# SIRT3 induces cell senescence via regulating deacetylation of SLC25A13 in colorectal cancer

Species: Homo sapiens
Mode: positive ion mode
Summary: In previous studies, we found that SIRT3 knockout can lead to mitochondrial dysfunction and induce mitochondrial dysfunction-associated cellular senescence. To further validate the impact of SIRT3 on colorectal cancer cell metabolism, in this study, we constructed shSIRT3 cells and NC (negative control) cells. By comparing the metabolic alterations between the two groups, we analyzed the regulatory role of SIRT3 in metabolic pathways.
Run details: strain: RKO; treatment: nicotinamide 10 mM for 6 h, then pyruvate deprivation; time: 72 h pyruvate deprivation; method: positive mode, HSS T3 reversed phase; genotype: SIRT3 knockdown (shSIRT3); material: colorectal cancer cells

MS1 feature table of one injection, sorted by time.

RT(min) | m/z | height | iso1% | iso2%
11.04 | 762.5240 | 3.2e5 | - | -
11.04 | 314.3035 | 3.2e5 | - | -
11.06 | 141.9827 | 2.3e6 | - | -
11.06 | 441.3148 | 2.6e5 | - | -
11.07 | 260.1664 | 4.1e6 | 17 | -
11.07 | 110.5216 | 2.3e6 | - | -
11.07 | 165.9821 | 9.3e5 | - | -
11.07 | 104.1069 | 8.6e5 | - | -
11.07 | 310.1604 | 5.7e5 | - | -
11.07 | 399.7620 | 4.3e5 | - | -
11.07 | 486.2927 | 3.0e5 | - | -
11.07 | 307.7880 | 2.9e5 | - | -
11.09 | 272.2205 | 1.5e6 | - | -
11.09 | 254.2101 | 9.6e5 | - | -
11.09 | 112.5195 | 8.3e5 | - | -
11.09 | 382.2332 | 7.7e5 | - | -
11.09 | 295.2253 | 2.7e5 | - | -
11.10 | 465.3146 | 3.1e6 | - | -
11.10 | 374.3608 | 1.6e6 | - | -
11.10 | 426.2955 | 8.6e5 | - | -
11.10 | 279.0919 | 4.8e5 | - | -
11.10 | 614.3628 | 3.3e5 | - | -
11.10 | 195.1371 | 2.6e5 | - | -
11.12 | 288.1423 | 7.7e5 | - | -
11.12 | 110.5200 | 5.7e5 | - | -
11.12 | 183.0090 | 5.7e5 | - | -
11.12 | 424.2435 | 5.1e5 | - | -
11.12 | 99.0137 | 4.3e5 | - | -
11.12 | 123.1164 | 4.1e5 | - | -
11.12 | 366.2899 | 3.8e5 | - | -
11.12 | 143.1060 | 2.6e5 | - | -
11.13 | 468.3061 | 1.9e6 | - | -
11.13 | 265.1808 | 9.8e5 | - | -
11.13 | 121.0229 | 9.6e5 | - | -
11.13 | 96.8411 | 8.7e5 | - | -
11.13 | 529.3540 | 7.4e5 | - | -
11.13 | 470.2856 | 6.2e5 | - | -
11.15 | 346.3296 | 2.4e6 | 26 | -
11.15 | 281.2936 | 9.2e5 | - | -
11.15 | 447.1990 | 7.8e5 | - | -
11.15 | 454.2906 | 7.8e5 | - | -
11.15 | 789.5427 | 5.4e5 | - | -
11.15 | 494.3581 | 4.0e5 | - | -
11.15 | 506.3217 | 3.9e5 | - | -
11.15 | 361.2718 | 3.2e5 | - | -
11.15 | 110.0230 | 2.7e5 | - | -
11.16 | 466.2905 | 2.3e6 | 21 | -
11.16 | 512.3322 | 1.6e6 | - | -
11.16 | 429.1884 | 1.3e6 | 20 | -
11.16 | 340.3192 | 6.9e5 | - | -
11.16 | 209.0119 | 6.0e5 | - | -
11.18 | 171.0756 | 5.4e5 | - | -
11.19 | 242.2828 | 2.2e6 | 17 | -
11.19 | 328.3191 | 1.2e6 | - | -
11.19 | 273.0894 | 9.8e5 | - | -
11.19 | 448.2434 | 5.7e5 | - | -
11.19 | 111.0551 | 2.6e5 | - | -
11.21 | 181.0135 | 1.4e6 | - | -
11.21 | 207.0165 | 1.4e6 | - | -
11.21 | 478.2905 | 3.8e5 | - | -
11.22 | 131.5330 | 2.9e6 | - | -
11.22 | 90.5070 | 1.7e6 | - | -
11.22 | 528.3055 | 1.2e6 | - | -
11.22 | 284.2204 | 7.0e5 | - | -
11.22 | 453.3662 | 5.2e5 | - | -
11.22 | 290.1412 | 4.4e5 | - | -
11.22 | 147.0797 | 3.6e5 | - | -
11.22 | 310.6544 | 2.7e5 | - | -
11.24 | 206.0658 | 2.6e6 | - | -
11.24 | 312.3243 | 2.1e6 | 25 | -
11.24 | 490.2901 | 9.4e5 | - | -
11.24 | 290.6371 | 5.5e5 | - | -
11.24 | 525.2990 | 5.5e5 | - | -
11.24 | 550.3122 | 5.4e5 | - | -
11.24 | 469.3097 | 4.3e5 | - | -
11.24 | 372.3453 | 3.9e5 | - | -
11.24 | 132.0346 | 3.7e5 | - | -
11.24 | 1044.7002 | 3.5e5 | - | -
11.24 | 155.9917 | 3.4e5 | - | -
11.26 | 184.9846 | 1.8e6 | - | -
11.26 | 522.3939 | 9.0e5 | - | -
11.26 | 272.1840 | 5.6e5 | - | -
11.26 | 139.0747 | 2.9e5 | - | -
11.27 | 400.3398 | 2.7e6 | 27 | -
11.27 | 289.6394 | 1.1e6 | - | -
11.27 | 195.1371 | 8.0e5 | - | -
11.27 | 214.0885 | 7.7e5 | - | -
11.27 | 279.2303 | 4.4e5 | - | -
11.27 | 363.1807 | 4.1e5 | - | -
11.27 | 348.2879 | 4.1e5 | - | -
11.27 | 287.6417 | 3.6e5 | - | -
11.27 | 140.9906 | 3.2e5 | - | -
11.27 | 112.9665 | 3.0e5 | - | -
11.27 | 295.2252 | 2.7e5 | - | -
11.28 | 288.6393 | 4.1e6 | 32 | -
11.28 | 81.0450 | 8.5e5 | - | -
11.28 | 351.3211 | 8.0e5 | - | -
11.28 | 549.3132 | 5.8e5 | 53 | -
11.28 | 309.1525 | 5.2e5 | - | -
11.28 | 572.3673 | 5.2e5 | - | -
11.28 | 298.6448 | 4.9e5 | - | -
11.28 | 354.3346 | 4.8e5 | - | -
11.28 | 311.1506 | 3.8e5 | - | -
11.28 | 130.5867 | 3.1e5 | - | -
11.30 | 310.1524 | 8.5e5 | - | -
11.30 | 302.2130 | 6.3e5 | - | -
11.30 | 1043.6983 | 5.7e5 | - | -
11.30 | 256.2985 | 5.2e5 | - | -
11.30 | 548.2962 | 4.4e5 | - | -
11.30 | 813.5422 | 4.0e5 | - | -
11.30 | 83.0628 | 3.5e5 | - | -
11.32 | 159.0797 | 1.5e6 | - | -
11.32 | 520.3374 | 4.3e5 | - | -
11.33 | 560.3088 | 8.7e5 | - | -
11.33 | 522.3203 | 5.6e5 | - | -
11.33 | 98.9612 | 2.8e5 | - | -
11.35 | 426.3553 | 9.4e5 | - | -
11.35 | 359.0138 | 4.6e5 | - | -
11.35 | 529.3090 | 4.2e5 | - | -
11.35 | 143.9802 | 3.7e5 | - | -
11.35 | 97.0397 | 3.1e5 | - | -
11.35 | 410.3828 | 2.9e5 | - | -
11.35 | 770.5606 | 2.8e5 | - | -
11.36 | 524.2958 | 1.8e6 | - | -
11.36 | 408.3213 | 9.9e5 | - | -
11.36 | 186.9801 | 6.8e5 | - | -
11.36 | 105.0698 | 6.0e5 | - | -
11.36 | 498.3165 | 5.0e5 | - | -
11.36 | 226.0109 | 5.0e5 | - | -
11.36 | 114.0163 | 4.0e5 | - | -
11.36 | 289.2510 | 3.8e5 | - | -
11.36 | 429.4390 | 3.5e5 | - | -
11.36 | 121.1008 | 2.7e5 | - | -
11.38 | 431.2042 | 2.7e6 | 29 | -
11.38 | 133.0641 | 1.6e6 | - | -
11.38 | 274.1820 | 9.3e5 | - | -
11.38 | 652.2201 | 5.6e5 | - | -
11.38 | 270.3139 | 4.0e5 | - | -
11.38 | 215.2233 | 3.6e5 | - | -
11.38 | 721.5517 | 2.7e5 | - | -
11.39 | 371.3247 | 1.2e6 | - | -
11.39 | 453.1861 | 9.6e5 | - | -
11.39 | 408.2908 | 8.8e5 | - | -
11.39 | 448.2303 | 7.5e5 | - | -
11.39 | 546.3193 | 5.7e5 | - | -
11.39 | 635.1935 | 4.9e5 | - | -
11.39 | 476.2617 | 3.9e5 | - | -
11.41 | 657.1753 | 1.1e6 | 32 | -
11.41 | 211.2075 | 9.5e5 | 47 | -
11.41 | 673.1492 | 4.0e5 | - | -
11.41 | 415.2591 | 2.8e5 | - | -
11.42 | 426.2591 | 1.4e6 | 27 | -
11.42 | 140.0699 | 4.1e5 | - | -
11.42 | 421.2632 | 4.1e5 | - | -
11.44 | 415.2092 | 1.1e6 | - | -
11.44 | 265.2672 | 5.6e5 | - | -
11.45 | 480.3424 | 3.8e6 | 30 | -
11.45 | 440.4075 | 9.3e5 | - | -
11.47 | 368.3503 | 1.1e6 | - | -
11.47 | 316.3073 | 6.9e5 | - | -
11.47 | 172.1688 | 4.6e5 | - | -
11.47 | 155.9917 | 4.1e5 | - | -
11.47 | 532.3354 | 3.9e5 | - | -
11.47 | 282.9090 | 3.5e5 | - | -
11.47 | 453.3145 | 3.2e5 | - | -
11.47 | 599.3156 | 2.6e5 | - | -
11.48 | 314.3400 | 1.5e6 | 23 | -
11.48 | 374.3611 | 6.0e5 | - | -
11.48 | 394.2397 | 3.9e5 | - | -
11.48 | 180.0647 | 3.1e5 | - | -
11.48 | 621.2993 | 3.1e5 | - | -
11.50 | 490.2881 | 1.4e6 | 23 | -
11.50 | 282.1294 | 4.2e5 | - | -
11.50 | 399.7620 | 3.6e5 | - | -
11.50 | 743.5373 | 2.7e5 | - | -
11.51 | 128.0885 | 1.1e6 | - | -
11.51 | 100.0577 | 9.3e5 | - | -
11.51 | 385.3406 | 5.2e5 | - | -
11.51 | 329.7701 | 3.2e5 | - | -
11.53 | 500.2746 | 4.2e6 | 31 | -
11.53 | 550.3839 | 2.9e6 | - | -
11.53 | 330.2443 | 1.3e6 | - | -
11.53 | 768.5478 | 1.3e6 | 47 | -
11.53 | 227.2105 | 9.6e5 | - | -
11.53 | 248.1386 | 5.8e5 | - | -
11.53 | 268.6519 | 4.0e5 | - | -
11.53 | 374.0611 | 3.9e5 | - | -
11.53 | 794.5631 | 3.8e5 | - | -
11.53 | 137.1148 | 3.3e5 | - | -
11.53 | 162.1270 | 3.2e5 | - | -
11.53 | 79.8404 | 2.8e5 | - | -
11.54 | 270.3140 | 2.8e6 | 17 | -
11.54 | 140.0101 | 1.6e6 | - | -
11.54 | 196.0158 | 8.3e5 | - | -
11.54 | 174.9913 | 6.1e5 | - | -
11.54 | 155.9924 | 4.7e5 | - | -
11.54 | 467.3306 | 3.2e5 | - | -
11.54 | 129.1269 | 3.0e5 | - | -
11.54 | 253.2149 | 2.8e5 | - | -
11.56 | 250.9988 | 2.0e6 | - | -
